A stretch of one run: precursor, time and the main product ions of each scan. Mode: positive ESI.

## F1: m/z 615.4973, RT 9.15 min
peak 615.500 I=999, peak 613.449 I=125, peak 260.162 I=104, peak 288.196 I=98, peak 118.086 I=96, peak 336.126 I=93, peak 236.095 I=78, peak 249.107 I=77, peak 193.081 I=73, peak 215.138 I=69, peak 180.148 I=68, peak 613.392 I=68, peak 212.093 I=62, peak 443.284 I=61, peak 506.309 I=60, peak 227.131 I=59, peak 435.224 I=56, peak 589.354 I=55, peak 238.175 I=54, peak 104.073 I=53, peak 285.175 I=53, peak 318.214 I=53

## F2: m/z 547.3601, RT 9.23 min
peak 547.362 I=999, peak 405.261 I=383, peak 307.188 I=186, peak 406.265 I=84, peak 263.163 I=65, peak 211.093 I=53, peak 387.251 I=39, peak 377.231 I=31, peak 165.089 I=29, peak 308.193 I=25, peak 183.099 I=24, peak 286.180 I=17, peak 339.294 I=16

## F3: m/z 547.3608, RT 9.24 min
peak 547.360 I=999, peak 405.260 I=360, peak 307.187 I=177, peak 233.113 I=90, peak 406.264 I=87, peak 263.161 I=68, peak 377.232 I=56, peak 308.190 I=45, peak 387.251 I=43, peak 183.100 I=36, peak 211.094 I=28, peak 165.089 I=27, peak 395.213 I=25, peak 288.196 I=19, peak 375.213 I=18, peak 234.116 I=18, peak 407.274 I=16, peak 545.344 I=15

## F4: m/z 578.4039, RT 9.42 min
peak 578.404 I=999, peak 576.390 I=62, peak 211.085 I=58, peak 288.196 I=55, peak 266.140 I=50, peak 576.507 I=48, peak 95.085 I=46, peak 232.064 I=41, peak 519.366 I=38, peak 297.166 I=36, peak 260.166 I=35, peak 379.216 I=33, peak 249.144 I=32, peak 393.212 I=32, peak 535.392 I=31, peak 165.093 I=28, peak 318.175 I=28, peak 338.110 I=28, peak 341.246 I=28, peak 561.366 I=28, peak 314.197 I=27, peak 285.212 I=27

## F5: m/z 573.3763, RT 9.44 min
peak 573.376 I=999, peak 431.274 I=168, peak 335.218 I=99, peak 403.243 I=77, peak 571.384 I=61, peak 139.115 I=46, peak 261.146 I=45, peak 119.087 I=43, peak 432.273 I=40, peak 101.074 I=35, peak 387.246 I=35, peak 405.260 I=34, peak 263.237 I=31, peak 109.098 I=30, peak 99.083 I=30, peak 385.242 I=30, peak 85.102 I=29, peak 286.186 I=28, peak 221.113 I=28, peak 353.228 I=28, peak 288.193 I=27, peak 413.268 I=27

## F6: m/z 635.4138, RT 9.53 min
peak 635.414 I=999, peak 493.315 I=155, peak 353.229 I=125, peak 323.182 I=116, peak 335.221 I=103, peak 447.273 I=91, peak 351.215 I=83, peak 475.304 I=67, peak 305.170 I=64, peak 633.427 I=61, peak 477.319 I=58, peak 494.320 I=50, peak 478.324 I=49, peak 307.188 I=47, peak 325.197 I=45, peak 306.170 I=41, peak 211.097 I=40, peak 465.287 I=35, peak 279.156 I=31, peak 377.321 I=30, peak 211.129 I=30, peak 181.083 I=29

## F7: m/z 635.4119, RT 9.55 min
peak 635.413 I=999, peak 493.314 I=177, peak 335.221 I=119, peak 633.434 I=117, peak 323.180 I=113, peak 351.214 I=107, peak 211.097 I=83, peak 477.326 I=83, peak 307.190 I=82, peak 447.275 I=82, peak 494.323 I=76, peak 253.107 I=66, peak 353.238 I=64, peak 421.250 I=62, peak 95.086 I=56, peak 475.305 I=50, peak 313.280 I=50, peak 115.085 I=46, peak 121.109 I=46, peak 493.272 I=45, peak 264.275 I=44, peak 503.342 I=40

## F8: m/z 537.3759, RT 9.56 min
peak 537.375 I=999, peak 260.164 I=342, peak 535.362 I=297, peak 367.245 I=267, peak 497.281 I=218, peak 258.147 I=163, peak 282.277 I=131, peak 381.266 I=124, peak 498.285 I=96, peak 349.236 I=92, peak 363.171 I=89, peak 395.280 I=75, peak 363.251 I=72, peak 379.255 I=62, peak 264.269 I=54, peak 209.117 I=52, peak 197.079 I=50, peak 339.213 I=48, peak 368.247 I=44, peak 321.202 I=42, peak 283.286 I=35, peak 259.151 I=33

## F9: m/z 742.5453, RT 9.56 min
peak 742.547 I=999, peak 258.170 I=628, peak 570.438 I=305, peak 605.554 I=118, peak 259.173 I=106, peak 571.443 I=76, peak 240.159 I=73, peak 313.274 I=73, peak 603.535 I=70, peak 184.134 I=56, peak 184.075 I=56, peak 552.424 I=56, peak 172.131 I=46, peak 484.400 I=38, peak 166.124 I=36, peak 572.452 I=35, peak 740.524 I=30, peak 496.405 I=26

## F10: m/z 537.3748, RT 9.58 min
peak 537.376 I=999, peak 497.281 I=270, peak 260.165 I=218, peak 535.361 I=212, peak 395.278 I=184, peak 381.259 I=153, peak 367.247 I=149, peak 258.147 I=120, peak 321.205 I=97, peak 288.195 I=84, peak 363.172 I=75, peak 349.236 I=69, peak 282.277 I=58, peak 368.249 I=57, peak 498.284 I=55, peak 339.214 I=48, peak 363.249 I=48, peak 441.209 I=41, peak 522.528 I=41, peak 286.175 I=40, peak 379.249 I=36, peak 353.230 I=36

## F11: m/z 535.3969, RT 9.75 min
peak 535.398 I=999, peak 533.382 I=343, peak 260.164 I=190, peak 363.172 I=172, peak 497.281 I=170, peak 258.150 I=138, peak 282.284 I=108, peak 307.105 I=95, peak 251.043 I=74, peak 264.266 I=66, peak 256.134 I=59, peak 288.197 I=59, peak 286.179 I=53, peak 323.148 I=52, peak 252.268 I=51, peak 420.245 I=49, peak 441.224 I=48, peak 195.100 I=46, peak 364.175 I=42, peak 495.263 I=40, peak 419.241 I=31, peak 532.936 I=31

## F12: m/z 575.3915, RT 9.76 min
peak 575.392 I=999, peak 433.292 I=207, peak 405.261 I=192, peak 335.219 I=122, peak 434.296 I=62, peak 387.252 I=47, peak 263.162 I=39, peak 406.264 I=33, peak 336.222 I=26, peak 211.130 I=24, peak 353.229 I=24, peak 415.282 I=20, peak 435.297 I=16, peak 388.258 I=12, peak 361.236 I=12, peak 260.164 I=12, peak 211.087 I=10, peak 109.100 I=9

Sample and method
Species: Pseudomonas aeruginosa
Mass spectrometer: impact
Sample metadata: medium: Romling artificial sputum medium; porcine gastric mucin % w/v: 0.5; time: 72 h; setting: static 24-well plate, 37 C; strain: PAO1
Data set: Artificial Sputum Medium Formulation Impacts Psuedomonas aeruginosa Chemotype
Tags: artificial sputum medium, ASM, Biofilm
